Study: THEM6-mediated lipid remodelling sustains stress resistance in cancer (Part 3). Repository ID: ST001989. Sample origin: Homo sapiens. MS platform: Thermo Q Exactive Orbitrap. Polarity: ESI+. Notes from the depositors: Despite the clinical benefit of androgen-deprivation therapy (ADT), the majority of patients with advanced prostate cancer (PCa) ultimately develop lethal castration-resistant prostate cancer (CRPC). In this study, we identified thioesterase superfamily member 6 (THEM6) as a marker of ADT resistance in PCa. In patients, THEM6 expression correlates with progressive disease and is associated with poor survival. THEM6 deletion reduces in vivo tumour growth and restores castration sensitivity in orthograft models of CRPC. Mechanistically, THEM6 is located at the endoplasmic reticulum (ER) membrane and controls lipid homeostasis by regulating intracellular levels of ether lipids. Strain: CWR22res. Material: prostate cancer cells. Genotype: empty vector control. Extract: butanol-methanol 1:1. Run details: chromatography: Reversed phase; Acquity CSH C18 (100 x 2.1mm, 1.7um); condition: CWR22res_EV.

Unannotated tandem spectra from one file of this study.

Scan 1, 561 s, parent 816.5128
1) 184.072/12
2) 228.047/7
3) 250.106/8
4) 480.195/8
5) 574.041/8
6) 577.432/8
7) 577.518/100
8) 580.843/8
9) 631.564/79
10) 766.914/8

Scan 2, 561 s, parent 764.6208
1) 121.092/5
2) 171.004/5
3) 184.073/100
4) 185.076/7
5) 186.076/6
6) 345.866/5
7) 416.104/6
8) 546.614/6
9) 547.236/5

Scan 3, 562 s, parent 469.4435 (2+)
1) 91.295/19
2) 188.909/19
3) 268.299/26
4) 326.294/42
5) 341.350/100
6) 627.664/23
7) 656.992/23
8) 781.290/20
9) 865.085/19
10) 891.639/21

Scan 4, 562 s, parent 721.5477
1) 184.073/100
2) 185.076/20
3) 286.791/6
4) 288.220/6
5) 578.521/8
6) 579.528/9
7) 580.528/45
8) 705.033/6

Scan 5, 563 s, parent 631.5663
1) 67.008/58
2) 71.904/60
3) 197.220/80
4) 264.018/85
5) 407.936/70
6) 537.536/90
7) 579.589/82
8) 607.387/80
9) 631.562/100

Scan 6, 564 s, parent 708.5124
1) 204.766/26
2) 218.942/44
3) 314.067/26
4) 495.265/35
5) 518.094/28
6) 551.324/84
7) 607.388/86
8) 663.447/100

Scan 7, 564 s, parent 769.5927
1) 81.070/3
2) 95.085/3
3) 184.073/19
4) 185.076/3
5) 203.179/5
6) 204.183/3
7) 341.304/22
8) 342.307/20
9) 627.531/5
10) 628.536/100

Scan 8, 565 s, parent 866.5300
1) 76.940/5
2) 79.990/5
3) 271.149/8
4) 291.904/7
5) 297.924/8
6) 341.304/25
7) 370.719/8
8) 627.533/100
9) 720.910/8

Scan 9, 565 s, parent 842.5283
1) 134.093/6
2) 266.824/7
3) 417.130/6
4) 477.453/6
5) 565.552/18
6) 581.875/7
7) 603.531/100
8) 616.959/7
9) 657.578/41
10) 695.192/7

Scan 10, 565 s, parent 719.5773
1) 184.073/100
2) 185.076/15
3) 577.518/3
4) 578.521/46
5) 719.577/8

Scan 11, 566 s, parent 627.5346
1) 203.969/87
2) 235.154/86
3) 346.350/77
4) 488.079/100

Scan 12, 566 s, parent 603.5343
1) 53.962/59
2) 62.981/63
3) 70.097/67
4) 95.022/72
5) 111.948/76
6) 213.143/88
7) 279.017/74
8) 408.123/76
9) 580.243/100

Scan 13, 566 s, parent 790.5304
1) 164.008/20
2) 184.073/21
3) 185.075/5
4) 186.078/6
5) 605.453/5
6) 605.549/100
7) 627.527/5
8) 649.514/29
9) 747.493/10
10) 790.530/13

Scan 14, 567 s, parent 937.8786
1) 73.970/48
2) 74.908/47
3) 75.954/48
4) 155.098/58
5) 172.882/65
6) 188.935/55
7) 273.052/65
8) 341.353/100
9) 651.576/72
10) 812.139/72

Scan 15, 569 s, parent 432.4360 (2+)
1) 91.291/13
2) 112.428/11
3) 268.298/12
4) 306.181/11
5) 310.273/18
6) 352.246/14
7) 378.955/14
8) 432.435/100
9) 448.244/12
10) 847.079/15

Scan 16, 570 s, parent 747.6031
1) 127.012/3
2) 184.073/100
3) 185.076/24
4) 186.077/13
5) 604.537/8
6) 605.540/5
7) 606.544/38
8) 724.552/4
9) 727.789/4
10) 747.594/9

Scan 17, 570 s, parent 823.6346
1) 58.051/5
2) 184.073/100
3) 185.076/24
4) 186.078/6
5) 217.783/5

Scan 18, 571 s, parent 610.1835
1) 120.966/23
2) 213.135/14
3) 218.943/17
4) 239.095/15
5) 299.060/19
6) 337.175/16
7) 355.070/100
8) 492.973/14
9) 533.353/15

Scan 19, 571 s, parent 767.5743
1) 146.981/59
2) 196.765/32
3) 262.811/32
4) 265.061/31
5) 325.303/32
6) 346.086/39
7) 479.481/41
8) 607.959/33
9) 708.495/100
10) 767.563/85

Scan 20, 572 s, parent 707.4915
1) 91.949/44
2) 109.926/49
3) 143.995/47
4) 360.723/49
5) 446.512/45
6) 566.520/100

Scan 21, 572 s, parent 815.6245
1) 184.073/100
2) 185.076/32
3) 186.077/20
4) 206.816/7
5) 334.283/7
6) 341.348/7
7) 701.262/8
8) 725.218/8
9) 815.615/10

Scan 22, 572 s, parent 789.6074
1) 170.852/8
2) 181.147/7
3) 184.073/100
4) 185.077/27
5) 186.077/12
6) 191.064/7
7) 453.142/8
8) 516.788/8
9) 595.713/9
10) 661.045/8

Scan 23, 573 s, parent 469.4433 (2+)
1) 67.433/24
2) 72.299/28
3) 86.831/23
4) 91.291/30
5) 119.304/28
6) 341.351/100
7) 344.259/34
8) 551.047/28
9) 558.318/29
10) 611.046/37

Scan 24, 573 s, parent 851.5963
1) 71.085/79
2) 81.018/73
3) 184.072/74
4) 390.674/77
5) 393.916/73
6) 417.906/75
7) 471.366/83
8) 591.568/100
9) 661.939/96
10) 805.746/89

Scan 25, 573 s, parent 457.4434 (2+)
1) 69.985/30
2) 72.362/27
3) 91.294/36
4) 95.253/34
5) 104.526/29
6) 268.299/36
7) 314.293/43
8) 341.352/100
9) 417.960/32
10) 457.442/81

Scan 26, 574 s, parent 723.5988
1) 184.073/100
2) 185.076/40
3) 186.077/33
4) 187.081/4
5) 551.321/3
6) 607.382/3
7) 663.446/2
8) 723.597/13

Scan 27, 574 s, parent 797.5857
1) 146.981/2
2) 184.073/100
3) 185.076/11
4) 614.516/3
5) 738.510/2

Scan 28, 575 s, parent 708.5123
1) 73.924/26
2) 154.811/33
3) 180.849/26
4) 218.944/62
5) 253.005/31
6) 272.900/33
7) 551.326/49
8) 562.110/41
9) 607.386/71
10) 663.450/100

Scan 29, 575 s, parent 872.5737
1) 184.073/100
2) 645.616/10
3) 740.704/12
4) 774.595/23

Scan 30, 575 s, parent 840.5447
1) 89.862/11
2) 167.925/16
3) 184.073/100
4) 185.076/19
5) 469.736/13
6) 503.295/15
7) 672.763/14
8) 683.493/35
9) 727.399/15
10) 742.565/43

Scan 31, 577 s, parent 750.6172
1) 64.051/8
2) 152.069/9
3) 184.073/100
4) 185.076/47
5) 186.077/45
6) 187.080/12
7) 278.765/8
8) 689.873/9
9) 715.429/9

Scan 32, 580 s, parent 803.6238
1) 125.889/11
2) 184.073/100
3) 185.076/32
4) 186.077/20
5) 702.412/14

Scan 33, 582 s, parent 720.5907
1) 184.073/100
2) 720.588/7

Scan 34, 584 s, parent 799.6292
1) 184.073/100
2) 185.077/27
3) 186.078/24
4) 288.926/7
5) 420.690/7
6) 590.350/8
7) 668.739/10
8) 723.237/10

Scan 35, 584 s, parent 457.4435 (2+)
1) 130.799/33
2) 268.299/43
3) 296.613/31
4) 341.349/63
5) 342.358/33
6) 360.287/32
7) 457.440/100
8) 466.204/29
9) 592.599/30
10) 715.248/30

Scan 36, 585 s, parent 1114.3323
1) 157.587/74
2) 189.282/76
3) 198.161/72
4) 220.640/72
5) 639.688/100
6) 865.688/87

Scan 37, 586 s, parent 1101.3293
1) 101.905/69
2) 125.025/76
3) 266.240/100
4) 339.349/78
5) 402.191/74
6) 783.634/91

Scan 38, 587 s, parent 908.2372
1) 65.884/13
2) 93.083/15
3) 223.094/14
4) 235.929/13
5) 355.070/100
6) 359.023/18
7) 371.100/33
8) 429.088/15
9) 880.043/16

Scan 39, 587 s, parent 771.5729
1) 184.073/100
2) 185.076/13
3) 630.551/15

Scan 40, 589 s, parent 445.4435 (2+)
1) 268.299/21
2) 286.247/16
3) 314.328/20
4) 336.287/16
5) 359.917/14
6) 388.061/17
7) 445.442/100
8) 501.532/13
9) 606.405/17
10) 791.520/16

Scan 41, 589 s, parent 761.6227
1) 184.073/100
2) 185.076/15

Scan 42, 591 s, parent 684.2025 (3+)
1) 225.043/13
2) 239.094/17
3) 287.598/5
4) 299.061/7
5) 339.288/11
6) 355.068/44
7) 359.027/35
8) 429.087/100
9) 684.201/36
10) 1816.295/7

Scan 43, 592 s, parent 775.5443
1) 164.008/6
2) 184.073/100
3) 185.076/19
4) 186.077/8
5) 268.032/3
6) 271.874/3
7) 304.235/3
8) 578.517/6
9) 601.764/3
10) 732.501/3

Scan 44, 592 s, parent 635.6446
1) 55.095/6
2) 72.254/6
3) 91.291/12
4) 94.736/6
5) 104.289/6
6) 143.408/7
7) 307.614/7
8) 363.517/10
9) 621.532/7
10) 635.642/100

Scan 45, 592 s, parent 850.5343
1) 95.085/22
2) 184.073/21
3) 297.277/24
4) 361.272/100
5) 388.389/17
6) 392.294/29
7) 478.883/18
8) 579.741/21
9) 612.170/22
10) 735.303/23

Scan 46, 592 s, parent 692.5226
1) 71.027/11
2) 84.926/15
3) 195.228/12
4) 204.978/12
5) 251.972/14
6) 535.121/13
7) 577.521/100

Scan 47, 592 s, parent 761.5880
1) 184.073/100
2) 185.076/14

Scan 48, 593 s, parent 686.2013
1) 239.094/34
2) 355.069/49
3) 356.070/23
4) 357.067/48
5) 359.028/47
6) 360.027/32
7) 361.025/66
8) 429.087/50
9) 430.088/38
10) 431.086/100

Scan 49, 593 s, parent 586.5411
1) 152.838/70
2) 179.827/75
3) 189.960/77
4) 258.097/90
5) 310.373/86
6) 495.063/100

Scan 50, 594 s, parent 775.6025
1) 135.984/3
2) 164.008/3
3) 184.073/100
4) 185.076/23
5) 186.077/6
6) 189.033/3
7) 248.160/3
8) 396.389/4
9) 662.142/4
10) 732.497/5

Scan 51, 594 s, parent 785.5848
1) 184.073/100

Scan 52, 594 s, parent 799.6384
1) 86.096/2
2) 184.073/100
3) 185.076/13
4) 223.096/3
5) 408.944/3
6) 424.312/3
7) 439.282/3
8) 444.693/3
9) 474.237/3
10) 799.630/5

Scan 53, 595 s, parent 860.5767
1) 150.037/8
2) 184.073/100
3) 342.313/9
4) 436.249/10
5) 516.905/10
6) 648.896/11
7) 762.593/23

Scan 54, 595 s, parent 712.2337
1) 84.896/86
2) 202.012/88
3) 502.309/93
4) 663.915/100

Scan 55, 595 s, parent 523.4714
1) 107.953/75
2) 290.007/78
3) 320.381/88
4) 378.128/85
5) 523.476/100

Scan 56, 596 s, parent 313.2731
1) 50.981/50
2) 52.850/43
3) 59.688/42
4) 74.528/46
5) 77.573/55
6) 98.521/54
7) 313.272/100

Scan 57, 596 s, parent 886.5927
1) 93.060/6
2) 97.986/6
3) 149.957/6
4) 184.073/100
5) 227.960/7
6) 317.121/6
7) 727.768/7
8) 788.610/14

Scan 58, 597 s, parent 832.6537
1) 143.919/6
2) 184.073/100
3) 441.078/6
4) 523.359/8
5) 542.725/7
6) 544.675/6
7) 575.432/7
8) 765.643/8
9) 788.607/10
10) 821.839/8

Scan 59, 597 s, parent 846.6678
1) 130.155/6
2) 184.073/100
3) 244.143/6
4) 389.859/7
5) 541.387/7
6) 680.182/7
7) 788.608/22

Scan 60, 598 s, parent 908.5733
1) 146.981/23
2) 169.145/13
3) 392.116/12
4) 552.466/14
5) 627.526/28
6) 747.102/13
7) 751.517/43
8) 810.596/100
9) 874.202/12
10) 890.431/12

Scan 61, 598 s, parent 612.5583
1) 55.844/71
2) 67.039/72
3) 91.292/100
4) 224.661/95

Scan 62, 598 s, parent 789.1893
1) 184.073/100
2) 185.076/12

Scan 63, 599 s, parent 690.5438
1) 54.028/13
2) 67.026/11
3) 76.010/13
4) 95.085/15
5) 97.856/12
6) 124.014/12
7) 164.152/14
8) 299.258/19
9) 327.289/100
10) 364.259/38

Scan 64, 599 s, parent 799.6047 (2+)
1) 146.981/8
2) 184.073/100
3) 605.547/5
4) 627.530/14
5) 751.522/23
6) 752.521/5
7) 788.613/32
8) 789.616/8
9) 810.595/52
10) 811.597/17

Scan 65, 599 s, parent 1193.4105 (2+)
1) 184.072/100
2) 751.530/15
3) 788.613/43
4) 789.617/24
5) 810.593/80
6) 811.601/40
7) 1035.804/15
8) 1048.978/17
9) 1577.206/17
10) 1599.183/16

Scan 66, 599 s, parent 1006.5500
1) 77.039/12
2) 184.073/19
3) 751.513/31
4) 810.595/100

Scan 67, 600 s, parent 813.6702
1) 86.096/2
2) 184.073/100
3) 185.077/18
4) 186.078/7
5) 754.529/3

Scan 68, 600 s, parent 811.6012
1) 86.096/3
2) 146.981/4
3) 184.073/100
4) 628.533/3
5) 752.524/3
6) 811.593/3

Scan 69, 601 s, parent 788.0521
1) 184.073/100

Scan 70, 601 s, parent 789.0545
1) 184.073/100
2) 185.076/7

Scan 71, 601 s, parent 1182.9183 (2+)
1) 184.073/100
2) 185.076/6
3) 360.492/6
4) 439.814/6
5) 525.932/6
6) 788.611/38
7) 789.620/33
8) 1192.505/8
9) 1576.229/10
10) 1577.208/20

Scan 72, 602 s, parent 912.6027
1) 184.073/100
2) 276.039/8
3) 301.245/8
4) 313.292/8
5) 541.829/10
6) 814.623/34

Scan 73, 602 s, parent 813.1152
1) 86.096/5
2) 146.981/6
3) 184.073/100
4) 185.076/13
5) 788.605/2

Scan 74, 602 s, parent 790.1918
1) 184.073/100
2) 185.076/22
3) 186.077/8

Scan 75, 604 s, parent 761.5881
1) 184.073/100
2) 185.076/12

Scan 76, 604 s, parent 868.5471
1) 180.205/16
2) 332.925/17
3) 341.305/36
4) 475.433/17
5) 629.551/100

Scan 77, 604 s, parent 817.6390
1) 184.073/100
2) 185.076/31
3) 186.077/23
4) 200.945/3
5) 621.369/3
6) 817.636/10

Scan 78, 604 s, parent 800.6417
1) 86.096/2
2) 184.073/100
3) 185.076/16
4) 186.077/4
5) 343.810/2
6) 454.183/2
7) 641.668/2
8) 800.631/5

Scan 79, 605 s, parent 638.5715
1) 56.946/70
2) 84.918/81
3) 305.252/88
4) 340.782/90
5) 476.094/100
6) 516.171/93

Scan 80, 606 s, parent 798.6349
1) 184.073/100
2) 798.634/5

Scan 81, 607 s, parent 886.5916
1) 114.153/11
2) 184.073/100
3) 248.041/11
4) 255.934/12
5) 408.852/13
6) 788.612/16

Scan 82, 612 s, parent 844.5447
1) 83.085/3
2) 95.985/3
3) 97.101/4
4) 99.910/3
5) 109.102/4
6) 254.061/4
7) 605.453/6
8) 605.548/100
9) 614.910/4
10) 659.594/74

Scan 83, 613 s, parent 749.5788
1) 87.975/2
2) 164.914/2
3) 184.073/100
4) 185.076/13
5) 606.551/8
6) 607.554/5
7) 608.558/38

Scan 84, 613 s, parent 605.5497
1) 116.010/86
2) 117.855/50
3) 200.826/51
4) 210.196/56
5) 221.958/50
6) 391.785/56
7) 414.477/54
8) 415.166/54
9) 515.652/54
10) 605.545/100

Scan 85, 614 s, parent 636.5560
1) 55.971/10
2) 70.966/14
3) 117.875/13
4) 313.272/15
5) 337.273/91
6) 339.287/100
7) 395.928/15
8) 482.562/14
9) 565.123/16
10) 601.521/68

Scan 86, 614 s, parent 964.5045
1) 164.007/36
2) 169.798/32
3) 379.393/27
4) 380.405/31
5) 514.417/34
6) 742.637/40
7) 766.847/30
8) 768.543/100
9) 779.240/29
10) 810.494/34

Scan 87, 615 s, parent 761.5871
1) 184.073/100
2) 185.076/9

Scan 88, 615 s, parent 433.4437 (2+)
1) 91.291/9
2) 106.171/9
3) 186.887/9
4) 279.454/9
5) 296.812/10
6) 312.290/14
7) 341.353/10
8) 424.436/14
9) 433.442/100
10) 675.558/10

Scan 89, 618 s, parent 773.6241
1) 77.945/2
2) 184.073/100
3) 185.076/13
4) 206.205/2
5) 631.565/5
6) 632.567/47
7) 773.626/3

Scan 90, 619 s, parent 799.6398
1) 184.073/100
2) 185.076/3
3) 799.651/2

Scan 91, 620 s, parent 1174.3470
1) 147.017/80
2) 164.882/80
3) 230.974/88
4) 442.852/95
5) 548.542/94
6) 1013.706/100
7) 1013.915/94

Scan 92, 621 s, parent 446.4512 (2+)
1) 91.290/9
2) 91.295/12
3) 268.299/15
4) 338.304/12
5) 437.449/10
6) 446.451/100
7) 456.258/9
8) 513.219/9
9) 635.469/10
10) 882.008/9

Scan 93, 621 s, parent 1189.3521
1) 85.927/73
2) 166.061/85
3) 225.975/77
4) 290.024/89
5) 537.875/87
6) 794.117/100

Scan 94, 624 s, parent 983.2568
1) 92.037/46
2) 112.934/41
3) 299.061/80
4) 304.807/44
5) 355.069/100
6) 356.071/60
7) 430.092/67
8) 540.560/44
9) 550.720/49
10) 696.903/49

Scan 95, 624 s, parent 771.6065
1) 86.096/26
2) 146.982/29
3) 184.073/100
4) 211.883/22
5) 450.902/24
6) 467.031/24
7) 482.446/30
8) 712.521/65
9) 767.952/30
10) 771.606/52

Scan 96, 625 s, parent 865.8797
1) 62.046/30
2) 154.060/28
3) 327.032/38
4) 339.146/31
5) 341.351/100
6) 489.564/39
7) 579.576/73
8) 698.023/36
9) 735.058/48
10) 769.417/44

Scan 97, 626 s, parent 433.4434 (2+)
1) 268.299/9
2) 296.809/6
3) 312.289/12
4) 314.327/7
5) 341.352/8
6) 424.435/5
7) 424.932/10
8) 433.442/100
9) 554.603/4
10) 563.095/3

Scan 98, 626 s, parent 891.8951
1) 94.116/20
2) 339.324/24
3) 341.351/96
4) 447.011/28
5) 505.715/30
6) 592.235/26
7) 605.594/100
8) 648.856/27
9) 880.933/28
10) 891.882/55

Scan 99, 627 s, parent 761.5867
1) 101.963/7
2) 131.159/8
3) 184.073/100
4) 185.076/15
5) 226.932/8
6) 260.101/8
7) 361.203/9
8) 521.643/9
9) 620.562/26
10) 761.593/10

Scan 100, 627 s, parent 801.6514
1) 98.976/4
2) 116.978/4
3) 153.945/5
4) 184.073/100
5) 185.076/16
6) 205.097/4
7) 267.054/6
8) 464.920/5
9) 505.983/4
10) 801.650/7

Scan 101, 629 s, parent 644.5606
1) 55.022/40
2) 57.070/44
3) 82.958/44
4) 93.881/43
5) 131.085/49
6) 162.050/51
7) 241.959/55
8) 293.225/100
9) 484.699/57
10) 571.280/57

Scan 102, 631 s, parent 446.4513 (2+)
1) 268.299/14
2) 296.810/4
3) 297.310/2
4) 314.329/9
5) 338.304/16
6) 341.351/13
7) 437.444/5
8) 437.942/6
9) 446.450/100
10) 554.597/3

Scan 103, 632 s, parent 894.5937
1) 70.006/29
2) 83.031/27
3) 101.020/31
4) 115.005/31
5) 293.346/30
6) 447.397/28
7) 737.539/42
8) 796.613/100

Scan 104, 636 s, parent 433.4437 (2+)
1) 91.294/5
2) 268.299/15
3) 296.809/5
4) 312.288/15
5) 314.326/9
6) 341.352/9
7) 424.436/8
8) 424.935/11
9) 433.442/100
10) 768.254/5

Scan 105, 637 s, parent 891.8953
1) 69.038/10
2) 135.019/11
3) 335.021/14
4) 341.352/100
5) 471.732/15
6) 473.101/16
7) 605.594/78
8) 891.882/54

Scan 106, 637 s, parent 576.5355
1) 107.105/78
2) 132.054/90
3) 162.931/99
4) 214.854/84
5) 515.020/100

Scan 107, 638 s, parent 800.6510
1) 184.073/100
2) 800.651/6

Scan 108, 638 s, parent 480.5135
1) 121.006/6
2) 211.268/6
3) 267.712/5
4) 284.887/14
5) 359.210/5
6) 436.125/8
7) 480.513/100

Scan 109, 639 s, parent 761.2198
1) 184.073/60
2) 299.061/100
3) 300.061/90
4) 301.059/71
5) 359.027/33
6) 360.027/34
7) 361.025/35
8) 416.036/31
9) 432.086/35
10) 506.106/35

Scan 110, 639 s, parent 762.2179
1) 184.073/100
2) 299.060/2
3) 301.058/3

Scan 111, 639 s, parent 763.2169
1) 184.073/100
2) 185.076/12
3) 301.058/3

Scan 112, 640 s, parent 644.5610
1) 50.011/20
2) 81.070/31
3) 122.872/34
4) 267.104/37
5) 361.270/39
6) 387.287/100
7) 391.671/33
8) 421.846/34

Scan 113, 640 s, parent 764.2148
1) 104.107/2
2) 184.073/100
3) 185.076/23
4) 186.077/6
5) 300.062/4
6) 301.059/6
7) 302.059/3
8) 303.055/2
9) 357.067/2
10) 362.024/2

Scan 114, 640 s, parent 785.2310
1) 56.054/80
2) 172.087/100
3) 375.736/96
4) 421.922/99
5) 506.794/96

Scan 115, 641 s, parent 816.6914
1) 184.073/100
2) 185.076/8
3) 186.077/5

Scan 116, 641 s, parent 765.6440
1) 79.941/9
2) 184.073/100
3) 185.076/41
4) 186.077/27
5) 363.143/13
6) 439.964/11

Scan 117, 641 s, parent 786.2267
1) 174.019/3
2) 184.073/100
3) 205.847/4
4) 394.293/3
5) 407.015/3
6) 470.091/4
7) 645.583/6
8) 675.498/4

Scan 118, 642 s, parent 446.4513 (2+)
1) 268.299/15
2) 296.811/5
3) 314.328/7
4) 314.829/4
5) 338.304/16
6) 341.351/10
7) 437.445/7
8) 437.941/7
9) 438.438/3
10) 446.450/100
